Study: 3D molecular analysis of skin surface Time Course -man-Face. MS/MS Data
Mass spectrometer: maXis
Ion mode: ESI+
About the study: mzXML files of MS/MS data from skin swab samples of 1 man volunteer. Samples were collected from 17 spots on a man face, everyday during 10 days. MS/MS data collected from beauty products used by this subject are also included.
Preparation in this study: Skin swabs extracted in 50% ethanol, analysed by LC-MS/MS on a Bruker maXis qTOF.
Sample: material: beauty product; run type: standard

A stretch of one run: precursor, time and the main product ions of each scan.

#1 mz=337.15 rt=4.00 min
   mass/charge      rel. int.
=============================
        337.32             60
        337.24            145
        337.10            999
        336.88            188
        335.34             30
        335.23            145
        335.15            179
        321.98            166
        299.81             55
        271.09             38
        250.59            102
        208.35            141

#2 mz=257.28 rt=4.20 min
   mass/charge      rel. int.
=============================
        257.24            999
        255.12            455
        255.08            475
        239.59            307
        237.22            386
        236.95            465
        234.00            307
        223.11            475
        219.22            475
        214.08            277
        195.18            682
        186.94            129
         98.92            356

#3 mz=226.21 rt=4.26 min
   mass/charge      rel. int.
=============================
        226.18            634
        214.92            634
        208.17            615
        204.97            845
        185.10            595
        183.11            692
        180.17            807
        170.06            615
        165.09            768
        161.12             96
        158.96            519
        113.14            883
         90.93            634
         82.49            999

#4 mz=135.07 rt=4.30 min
   mass/charge      rel. int.
=============================
        135.12            205
        135.08            220
        135.05            999
        121.09             95
        119.14             65
        119.06             65
        117.96            285
        115.96            145
        115.11            225
        113.96            220
         96.53            280
         94.00            265

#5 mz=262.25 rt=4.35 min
   mass/charge      rel. int.
=============================
        262.18            541
        237.06            999
        227.97            513
        221.04            208
        205.12            208
        185.89            361
        134.83            596
        103.66            666
         96.09            555

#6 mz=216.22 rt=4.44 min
   mass/charge      rel. int.
=============================
        216.19            671
        214.26            400
        214.23            500
        201.13            970
        199.17            999
        194.70            471
        172.61            657
        168.04            171
        158.96            500
        155.06            699
        147.39            599
        143.08            671
        116.12            485
        111.12            671

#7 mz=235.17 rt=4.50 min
   mass/charge      rel. int.
=============================
        235.17            538
        235.13            999
        233.13            472
        215.02            296
        214.97            428
        193.00            384
        135.05            406
        123.37             55
        121.03            384
        115.60            373
        105.54            329
         99.06            538

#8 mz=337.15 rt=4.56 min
   mass/charge      rel. int.
=============================
        337.10            999
        335.22            104
        335.19            108
        299.16            135
        294.93            154
        281.21            189
        277.99            158
        138.75             19
        115.71             19
         88.66            127

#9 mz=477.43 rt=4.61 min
   mass/charge      rel. int.
=============================
        477.77            176
        475.38            158
        467.16            218
        356.93            165
        288.92            154
        268.21            143
        267.09            173
        251.18            394
        250.18            999
        249.14            176
        213.00            180
        208.36            139
        190.10            210
         85.83            146

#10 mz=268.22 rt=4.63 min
   mass/charge      rel. int.
=============================
        268.18            999
        266.15            257
        251.19            228
        250.21            251
        250.17            210
        220.30            275
        218.17            327
        216.95            187
        200.89            152
        160.75            181
        158.75            181
        153.45            257
        133.98            222
         76.51            216

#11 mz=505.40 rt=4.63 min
   mass/charge      rel. int.
=============================
        505.46            124
        505.34            999
        488.26            128
        463.24            143
        457.71            154
        441.13            154
        438.19            135
        413.96            165
        377.87            132
        368.17            157
        322.89            124
        277.18            165
        250.18            128
        128.95            212

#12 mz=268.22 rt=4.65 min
   mass/charge      rel. int.
=============================
        268.19            999
        266.18            525
        251.27            381
        250.18            505
        250.08            453
        247.61            494
        244.96            391
        224.98            330
        211.20            433
        205.15            566
        191.17            536
        131.09            422
        109.10            422
         79.62            536

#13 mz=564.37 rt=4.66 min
   mass/charge      rel. int.
=============================
        547.13            333
        536.00            270
        519.14            270
        493.89            491
        385.83            270
        340.13            341
        339.11            396
        338.11            309
        337.12            270
        337.10            999
        309.23            278
        220.93            333
        155.33            309
         85.09            357

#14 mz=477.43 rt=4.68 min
   mass/charge      rel. int.
=============================
        477.37             80
        441.19            103
        428.88             75
        409.02             80
        251.18            219
        250.22             92
        250.18            999
        249.24             81
        243.24             80
        221.12             80
        184.19            100
        165.46            124
        110.61             90
        109.99             73

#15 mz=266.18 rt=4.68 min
   mass/charge      rel. int.
=============================
        266.17            946
        250.18            946
        249.65             88
        242.87            806
        183.25            386
        178.97            999

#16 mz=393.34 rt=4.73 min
   mass/charge      rel. int.
=============================
        393.29            999
        388.96            106
        294.64            373
        250.18            162
        238.19            239
        238.17            281
        167.03            225
        157.71            324

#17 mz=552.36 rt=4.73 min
   mass/charge      rel. int.
=============================
        550.35            301
        550.33            301
        550.27            187
        539.51            250
        537.00            221
        338.11            301
        337.16            250
        337.10            999
        335.22            255
        322.88            170
        299.11            284
        292.90            284
        239.18            272
        103.54            210

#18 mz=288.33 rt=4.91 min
   mass/charge      rel. int.
=============================
        288.29            999
        288.20            295
        270.80             31
        232.91            157
        230.30            182
        222.92            232
        220.94            383
        217.41            163
        191.74            201
        153.99            214
        139.82            276
        131.14            132
        106.74            258
         96.44            126

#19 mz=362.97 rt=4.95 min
   mass/charge      rel. int.
=============================
        363.31            787
        362.69            884
        316.12            826
        313.09            787
        306.28            672
        301.22            615
        301.14            596
        297.92            711
        250.19            903
        226.95            980
        158.96            653
        120.38            903
        105.03            596
        101.19            999

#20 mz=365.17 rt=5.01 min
   mass/charge      rel. int.
=============================
        365.14            999
        359.24            247
        326.01            258
        323.12            225
        309.07            187
        306.26            291
        294.25            258
        290.13            198
        288.91            181
        262.07            203
        229.57            170
        226.95            230
        226.93            329
        192.08            198

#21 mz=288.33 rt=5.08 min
   mass/charge      rel. int.
=============================
        288.44             65
        288.34            123
        288.29            999
        286.29             82
        253.04             77
        245.15             77
        234.85             70
        213.34             70
        160.06            106
        146.46             70
        111.11            113
        110.24            137
         78.94            106
         75.84             60

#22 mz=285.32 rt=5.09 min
   mass/charge      rel. int.
=============================
        285.28            999
        265.26            543
        265.18            193
        253.15            561
        251.27             88
        244.97            526
        244.23            964
        203.14            631
        198.63            876
        135.11            561

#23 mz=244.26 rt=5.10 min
   mass/charge      rel. int.
=============================
        244.26            490
        244.23            999
        244.16            162
        228.21            165
        227.20            719
        226.19            150
        201.02            204
        197.93            156
        170.03            143
        163.15            140
        135.05            277
        126.06            150
        109.10            146
        108.59            150

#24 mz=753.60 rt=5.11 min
   mass/charge      rel. int.
=============================
        753.53            738
        753.49            999
        703.77            301
        690.77            365
        686.65            325
        678.81            349
        668.92            412
        662.21            380
        603.25            333
        579.36            389
        448.91            349
        365.14            436
        336.87            420
        177.15            285

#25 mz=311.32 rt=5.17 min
   mass/charge      rel. int.
=============================
        311.27            401
        311.25            464
        311.19            385
        309.14            999
        295.22            291
        268.05            307
        243.13            323
        235.24            464
        227.09            275
        198.15            338
        177.99            283
        169.08            283
        158.96            330
        145.04            307

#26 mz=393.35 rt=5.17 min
   mass/charge      rel. int.
=============================
        393.31            640
        393.29            999
        370.23            467
        333.17            348
        331.31            348
        285.18            456
        232.57             54
        216.92            423
        149.02            597
        121.03            543

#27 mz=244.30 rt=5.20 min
   mass/charge      rel. int.
=============================
        244.26            999
        244.23            318
        242.21            333
        227.37             39
        205.13            217
        197.11            225
        161.01            271
        147.87            147
        147.81            372
        144.64            271
         88.14             93

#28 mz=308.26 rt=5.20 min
   mass/charge      rel. int.
=============================
        308.45            425
        308.28            125
        308.22            999
        308.15            312
        306.10            425
        305.77            162
        265.91            612
        242.94            425
        164.18             62
        163.73            425

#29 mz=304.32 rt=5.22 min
   mass/charge      rel. int.
=============================
        304.28            999
        304.15            204
        287.29            943
        263.17            574
        241.93            814
        211.94            777
        193.08            870
        188.20             92
        165.56            925
        135.01            740
        101.61            777

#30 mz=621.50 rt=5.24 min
   mass/charge      rel. int.
=============================
        621.42            999
        618.39            122
        536.89            113
        410.06            160
        386.86            113
        365.13            131
        336.96            154
        244.25            128
        243.95            136
        205.09            122
        204.63            119
        202.93            189
        161.01            139
        158.96            247

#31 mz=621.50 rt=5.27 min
   mass/charge      rel. int.
=============================
        621.42            999
        621.30            104
        601.25            102
        554.86            118
        534.66             98
        450.40             98
        367.14             98
        312.98             98
        293.88            100
        286.91            100
        259.11            102
        235.17            113
        226.95            100
        175.15            107

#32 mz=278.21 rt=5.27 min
   mass/charge      rel. int.
=============================
        278.21            615
        278.17            634
        254.07            576
        252.93            788
        238.19            768
        237.11            672
        232.17            999
        231.09            653
        221.11            749
        205.24            327
        179.97            903
        172.41            615
        104.05            749
         91.49            596

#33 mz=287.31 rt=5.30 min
   mass/charge      rel. int.
=============================
        285.21            999
        285.13            261
        283.46            348
        268.26            582
        262.05            278
        247.05            313
        243.04            313
        170.02            434
        155.93            330
        132.96            348

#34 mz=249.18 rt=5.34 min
   mass/charge      rel. int.
=============================
        249.19            371
        249.15            999
        247.12            170
        235.05            165
        232.09            160
        226.96            192
        212.62            225
        212.04            188
        205.12            160
        136.07            229
        135.06            495
        110.18            266
        105.21            234
        103.04            183

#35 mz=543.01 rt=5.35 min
   mass/charge      rel. int.
=============================
        541.35            428
        508.15            483
        508.00            395
        507.52            461
        499.49            648
        498.50            999
        480.49            340
        480.46            604
        433.49            593
        338.99            439
        337.10            461
        274.52            483
        261.14            318
        242.70            516

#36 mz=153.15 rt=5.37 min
   mass/charge      rel. int.
=============================
        153.13            999
         97.07            455
         93.91             55

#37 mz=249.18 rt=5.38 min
   mass/charge      rel. int.
=============================
        249.15            999
        229.21            120
        224.23            147
        211.22            138
        208.18            174
        208.14            150
        169.05            123
        160.55            174
        153.02            141
        148.15            126
        140.94            135
        135.05            443
        119.44             99
        111.76            102

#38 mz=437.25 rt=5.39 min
   mass/charge      rel. int.
=============================
        437.19            999
        406.26            393
        404.81            213
        401.36            237
        391.22            352
        389.14            311
        328.90            229
        303.69            360
        298.22            221
        280.19            434
        221.07            344
        215.98            385
        183.17            254
        128.06            393

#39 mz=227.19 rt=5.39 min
   mass/charge      rel. int.
=============================
        209.15            795
        193.16            526
        177.13            902
        168.07            473
        154.13            569
        153.12            601
        150.14            967
        149.13            548
        141.09            483
        139.08            730
        135.12            999
        117.05            462
        111.08            601
        107.09            580

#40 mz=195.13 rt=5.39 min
   mass/charge      rel. int.
=============================
        195.10            359
        193.16            153
        193.11             54
        174.97            108
        171.03            177
        167.07            999
        158.65            241
        156.96            153
        155.00            162
        139.03            207
        135.06            295
        124.11            187
         95.05            359

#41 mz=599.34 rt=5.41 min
   mass/charge      rel. int.
=============================
        599.27            999
        469.22             81
        431.09             52
        430.90             55
        428.89             61
        346.90             55
        322.17             56
        311.12            235
        224.58             69
        202.07             75
        164.92             72
        159.97             69
        142.94            120
        139.41             61

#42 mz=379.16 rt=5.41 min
   mass/charge      rel. int.
=============================
        379.21            192
        379.14            148
        379.11            167
        359.14            167
        330.14            217
        329.14            202
        313.21            231
        312.12            335
        311.12            999
        309.13            153
        305.11            226
        300.15            187
        288.22            167
        258.22            153

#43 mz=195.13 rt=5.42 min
   mass/charge      rel. int.
=============================
        195.10            999
        194.94            173
        177.05            246
        170.51            246
        169.36            146
        167.34             87
        167.07            486
        135.05            293
        123.08            460
        121.02            306
        120.77             40
        105.07            293
         95.05            273

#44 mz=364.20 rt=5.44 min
   mass/charge      rel. int.
=============================
        364.26            410
        364.15            339
        362.26            312
        361.14            330
        359.08            321
        342.13            392
        341.13            999
        323.14            518
        323.12            714
        321.15            401
        305.11            401
        295.19            366
        243.17            553
        136.92            339

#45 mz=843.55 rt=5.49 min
   mass/charge      rel. int.
=============================
        601.34             58
        601.26             90
        600.55             58
        600.27            135
        599.26            717
        579.27             53
        577.28             96
        313.12            151
        312.13            108
        311.13            999
        211.41             63
        144.94             77
        142.94            285
        125.81             53

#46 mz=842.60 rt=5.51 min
   mass/charge      rel. int.
=============================
        602.28             70
        601.26             92
        600.26            179
        599.26            490
        577.28             45
        484.62             42
        329.14             78
        313.13            118
        312.13            160
        311.13            999
        310.23             44
        144.93             69
        143.09             50
        142.94            160

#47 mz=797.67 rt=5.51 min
   mass/charge      rel. int.
=============================
        795.56             93
        555.34            263
        554.34            554
        551.26             82
        424.69            112
        331.08            107
        329.14            245
        313.12             86
        312.13            221
        311.13            999
        267.21            112
        266.21            154
        142.94            225
        101.89            107

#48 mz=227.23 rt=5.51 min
   mass/charge      rel. int.
=============================
        227.23            275
        227.20            999
        227.17            258
        225.13            258
        211.17            230
        191.19            275
        183.13            152
        169.44            157
        153.65             79
        153.63             95
        151.11            241
        146.94             28
        145.77             56
        100.20             90

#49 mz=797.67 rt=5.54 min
   mass/charge      rel. int.
=============================
        557.35             91
        555.35            140
        554.35            479
        364.19            107
        360.74            117
        329.14            122
        312.12            307
        311.13            999
        268.22            124
        266.22            119
        260.41             94
        230.32            117
        143.57             96
        142.94            370

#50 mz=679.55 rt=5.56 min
   mass/charge      rel. int.
=============================
        679.51            228
        679.46            999
        674.60            137
        670.93            166
        661.35            148
        611.25            240
        595.24            342
        437.18            297
        410.10            177
        392.73            154
        357.27            365
        311.12            154
        254.68            137
        219.93            234

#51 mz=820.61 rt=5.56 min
   mass/charge      rel. int.
=============================
        817.38            220
        599.27            204
        578.29            182
        557.19            136
        555.38            159
        555.34            492
        554.44            386
        536.76            325
        333.96            303
        312.14            272
        311.13            999
        278.85            129
        253.71            280
        142.94            681

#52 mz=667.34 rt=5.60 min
   mass/charge      rel. int.
=============================
        667.25            763
        600.70            268
        599.26            999
        596.34            260
        588.28            291
        566.30            346
        447.11            307
        419.11            299
        362.12            393
        311.13            283
        259.14            393
        207.01            244
        164.92            299
        154.93            268

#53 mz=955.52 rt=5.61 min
   mass/charge      rel. int.
=============================
        955.39            999
        937.85            404
        888.43            404
        866.03            585
        610.86            484
        599.26            454
        593.25            383
        312.13            383
        311.13            626
        310.40            484
        266.21            474
        234.44            474
        147.33            444
        142.93            454

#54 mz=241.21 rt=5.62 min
   mass/charge      rel. int.
=============================
        241.18            328
        239.16            273
        239.09            336
        227.24            304
        227.20            999
        208.17            273
        207.17            289
        202.67            265
        183.18            367
        165.62            468
        149.13            265
        127.99            297
         95.11            390
         94.01            258

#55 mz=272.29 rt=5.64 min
   mass/charge      rel. int.
=============================
        272.30            381
        272.26            923
        255.23            999
        255.19            143
        253.38            134
        235.45            134
        235.20            165
        211.21            149
        174.04            137
        145.10            143
        139.72            201
        121.10            152
        118.72            149
         86.96            140

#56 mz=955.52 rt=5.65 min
   mass/charge      rel. int.
=============================
        945.54            513
        888.37            396
        888.14            369
        887.43            342
        873.87            477
        778.32            315
        684.25            351
        599.26            603
        312.14            405
        311.14            882
        311.12            999
        226.95            360
        179.07            360
        142.94            513

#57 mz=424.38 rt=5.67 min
   mass/charge      rel. int.
=============================
        424.32            999
        382.14            429
        381.11            314
        364.14            322
        323.12            371
        322.91            297
        312.13            289
        311.13            883
        278.18            380
        276.20            892
        244.17            314
        202.16            289
        172.94            355
        136.92            371

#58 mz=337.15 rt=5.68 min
   mass/charge      rel. int.
=============================
        337.23            254
        337.10            999
        337.07            221
        337.05            328
        336.98            279
        335.21            279
        335.16            270
        317.21            237
        292.93            328
        279.28            164
        237.65            254
        235.17            246
        195.84            213
        157.82            254

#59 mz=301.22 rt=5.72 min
   mass/charge      rel. int.
=============================
        301.21            508
        301.18            999
        301.12            403
        299.22            868
        299.11            298
        285.19            491
        284.15            368
        282.26            140
        276.12            350
        258.25            342
        214.92            421
        186.92            430
        136.12            456
         81.87            412

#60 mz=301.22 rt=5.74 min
   mass/charge      rel. int.
=============================
        301.32             48
        301.18            999
        300.92            224
        299.23            632
        285.27            347
        260.26            340
        258.25            258
        169.24             34
        126.13            272

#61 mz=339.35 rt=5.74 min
   mass/charge      rel. int.
=============================
        339.32            285
        339.25            386
        339.19            327
        339.11            386
        337.10            999
        325.81            235
        296.41            227
        276.77            529
        229.11            403
        220.93            235
        167.09            294
        154.93            285
        134.03            269
        129.27            269

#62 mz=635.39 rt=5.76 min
   mass/charge      rel. int.
=============================
        635.30            999
        593.35            225
        570.93            263
        566.88            198
        516.39            307
        516.35            269
        515.34            269
        499.08            269
        481.26            269
        365.13            203
        341.13            209
        265.10            340
        226.97            214
        209.20            236

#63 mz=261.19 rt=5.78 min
   mass/charge      rel. int.
=============================
        261.29            380
        261.13            999
        261.07            819
        259.15            739
        259.12            420
        217.12            879
        202.33            899
        197.07            979
        176.04            480
        103.96            799

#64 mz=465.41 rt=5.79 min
   mass/charge      rel. int.
=============================
        465.34            495
        465.27            318
        463.33            318
        463.24            364
        447.34            999
        418.31            364
        337.11            364
        332.73            373
        329.01            280
        275.21            504
        250.17            486
        244.16            290
        232.19            318
        230.20            411

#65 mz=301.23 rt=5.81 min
   mass/charge      rel. int.
=============================
        301.19            999
        301.14            305
        299.22            432
        299.19            432
        299.15            330
        299.10            305
        287.52            390
        285.27            313
        280.91            279
        258.64            288
        258.12            305
        232.16            322
        218.94            415
        149.96            279

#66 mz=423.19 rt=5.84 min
   mass/charge      rel. int.
=============================
        421.22            127
        385.11            135
        356.15            519
        355.15            999
        351.14            361
        341.27            131
        320.45            163
        313.20            119
        226.95            143
        209.01            123
        190.27            166
        165.41            147
        144.94            155
        142.94            163

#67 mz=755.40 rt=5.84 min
   mass/charge      rel. int.
=============================
        755.30            582
        688.30            151
        687.34            293
        687.30            206
        579.39            215
        491.11            192
        479.22            147
        474.27            165
        357.16            165
        356.15            165
        355.15            999
        227.92            147
        203.14            197
        142.94            151

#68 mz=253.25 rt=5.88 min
   mass/charge      rel. int.
=============================
        253.22            999
        237.14            209
        161.50            185
        151.06            239
        119.73            185
        115.92            275
        107.20            311
        100.78            150
         98.47            168

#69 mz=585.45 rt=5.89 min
   mass/charge      rel. int.
=============================
        585.30            141
        583.41            145
        532.33            141
        475.88             90
        365.13            119
        356.15            145
        355.36            119
        355.24            159
        355.15            999
        330.16            214
        294.85            206
        284.54            156
        283.18            116
        142.47            119

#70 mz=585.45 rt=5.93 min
   mass/charge      rel. int.
=============================
        585.31            264
        473.16            162
        358.68            157
        357.03             71
        356.15            507
        355.15            999
        287.19            157
        276.20            142
        275.20            233
        269.14            142
        220.88             25
        144.97            101
        144.81            233
        100.56             46

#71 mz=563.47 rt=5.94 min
   mass/charge      rel. int.
=============================
        563.73            226
        563.30            226
        494.04            242
        493.12            180
        433.23            414
        357.14            304
        356.16            219
        355.14            265
        323.19            250
        265.14            398
        255.21            273
        254.22            328
        253.21            999
        250.17            273

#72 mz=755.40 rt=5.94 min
   mass/charge      rel. int.
=============================
        755.39            181
        755.30            999
        752.30            181
        689.06            181
        688.34            261
        687.31            396
        653.47            201
        433.19            194
        373.19            235
        357.16            188
        356.15            436
        355.15            885
        144.93            248
        142.95            469

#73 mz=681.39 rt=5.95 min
   mass/charge      rel. int.
=============================
        681.30            693
        602.41            250
        585.37            255
        407.14            250
        390.13            244
        389.12            199
        356.15            216
        355.15            999
        337.10            233
        297.92            301
        287.19            216
        253.22            255
        239.64            193
        128.52            272

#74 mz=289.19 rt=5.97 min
   mass/charge      rel. int.
=============================
        289.16            999
        287.19            139
        274.21            191
        274.18            163
        269.14            163
        249.22            207
        246.38            151
        234.01            107
        233.09            525
        221.11            143
        219.19            119
        187.11            159
        172.51            135
         76.74            127

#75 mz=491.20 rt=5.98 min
   mass/charge      rel. int.
=============================
        491.39            397
        460.37            221
        423.14            176
        417.34            256
        416.41            211
        357.14            216
        355.22            231
        355.15            999
        283.21            171
        268.86            176
        262.10            226
        257.19            166
        245.20            176
        202.15            156

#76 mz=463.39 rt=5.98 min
   mass/charge      rel. int.
=============================
        463.32            803
        461.38            514
        461.22            654
        461.14            430
        447.34            364
        393.31            364
        357.15            392
        355.15            999
        333.43            551
        303.42            364
        220.16            318
        173.01            476
         98.97            411
         84.82            430

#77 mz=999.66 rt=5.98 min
   mass/charge      rel. int.
=============================
        839.78            136
        689.31            184
        688.32            139
        687.31            999
        527.11            112
        485.04            112
        479.39            115
        358.16            115
        357.15            181
        356.20            146
        356.16            216
        355.15            972
        123.38            130
         86.16            139

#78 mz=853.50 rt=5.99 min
   mass/charge      rel. int.
=============================
        849.91            402
        808.50            433
        721.35            391
        687.32            371
        681.38            381
        675.99            412
        492.87            381
        423.15            360
        356.16            834
        355.16            999
        311.12            371
        311.00            412
        265.01            494
        206.93            453

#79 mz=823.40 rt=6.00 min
   mass/charge      rel. int.
=============================
        778.10            338
        777.01            391
        756.34            236
        706.85            243
        689.10            263
        688.10            230
        617.07            263
        561.11            230
        405.21            270
        355.15            999
        240.92            371
        142.93            385
        142.80            391
        125.94            236

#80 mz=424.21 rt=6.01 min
   mass/charge      rel. int.
=============================
        424.14             71
        422.21            158
        383.11             98
        357.16            161
        356.15            275
        355.15            999
        354.53            180
        343.19            103
        331.22            112
        326.89            122
        315.35             93
        218.97             63
        143.99            109
         87.87             65

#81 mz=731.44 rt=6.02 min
   mass/charge      rel. int.
=============================
        731.34            773
        698.40            150
        651.40            141
        645.32            141
        401.18            171
        400.18            427
        399.18            999
        378.21            153
        355.15            244
        319.23            141
        298.24            193
        297.24            138
        212.14            141
        142.94            602

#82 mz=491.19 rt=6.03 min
   mass/charge      rel. int.
=============================
        491.39            403
        489.33            291
        488.27            418
        487.97            298
        423.13            291
        417.36            328
        413.13            283
        409.16            291
        408.16            283
        380.04            298
        377.22            388
        355.15            999
        269.18            350
        240.18            485

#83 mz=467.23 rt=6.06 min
   mass/charge      rel. int.
=============================
        467.16            159
        401.18            177
        400.18            348
        399.22            156
        399.18            999
        387.13             88
        319.23            108
        276.27            114
        275.26            111
        212.15            129
        177.99            101
        173.17             91
        125.93            108
        108.07            119

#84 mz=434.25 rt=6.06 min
   mass/charge      rel. int.
=============================
        429.20            305
        413.17            279
        412.17            405
        411.17            662
        395.15            258
        393.16            999
        389.15            279
        350.15            252
        261.17            589
        244.17            468
        243.17            426
        225.15            442
        195.11            300
        139.67            337

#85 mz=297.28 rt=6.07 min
   mass/charge      rel. int.
=============================
        297.34             43
        297.28            113
        297.24            999
        297.19            168
        295.71            104
        295.22            125
        282.28             67
        279.24            101
        257.24            104
        257.15             79
        218.46            144
        142.88             61
        135.06            153
        118.15             73

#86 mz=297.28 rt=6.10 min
   mass/charge      rel. int.
=============================
        297.29            135
        297.24            999
        295.45            230
        282.28            170
        257.15            147
        250.66            143
        249.44            111
        243.12            163
        238.44            115
        165.08            159
        106.37            274
         77.58             40
         75.30             87

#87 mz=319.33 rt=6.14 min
   mass/charge      rel. int.
=============================
        319.28            588
        319.22            999
        213.23            588
        188.31            558
        131.38            485
        125.13            543
        123.88            632

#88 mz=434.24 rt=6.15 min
   mass/charge      rel. int.
=============================
        434.39            385
        429.17            353
        415.24            327
        412.17            372
        411.18            411
        393.16            999
        297.24            346
        283.20            353
        245.14            320
        244.17            496
        241.16            718
        230.01            353
        223.14            320
        177.59            327

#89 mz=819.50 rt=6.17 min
   mass/charge      rel. int.
=============================
        819.40            619
        459.19             72
        446.19             60
        445.20            116
        444.21            340
        443.21            999
        422.23            128
        421.22            345
        400.18             71
        399.18            240
        363.25             77
        342.27            203
        341.27            734
        142.94            107

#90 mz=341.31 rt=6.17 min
   mass/charge      rel. int.
=============================
        341.27            999
        339.22            287
        339.11            314
        317.17            426
        301.14            111
        300.16            444
        299.16            721
        217.20            351
        215.15            268
        210.17            379
        194.20            407
        163.08            342
        136.24            379
        105.04            166

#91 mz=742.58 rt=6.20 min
   mass/charge      rel. int.
=============================
        740.36            236
        605.26            246
        488.22            256
        487.23            743
        455.21            261
        445.20            369
        443.21            999
        380.16            256
        363.30            225
        360.31            230
        341.27            266
        323.26            230
        274.01            271
        142.94            241
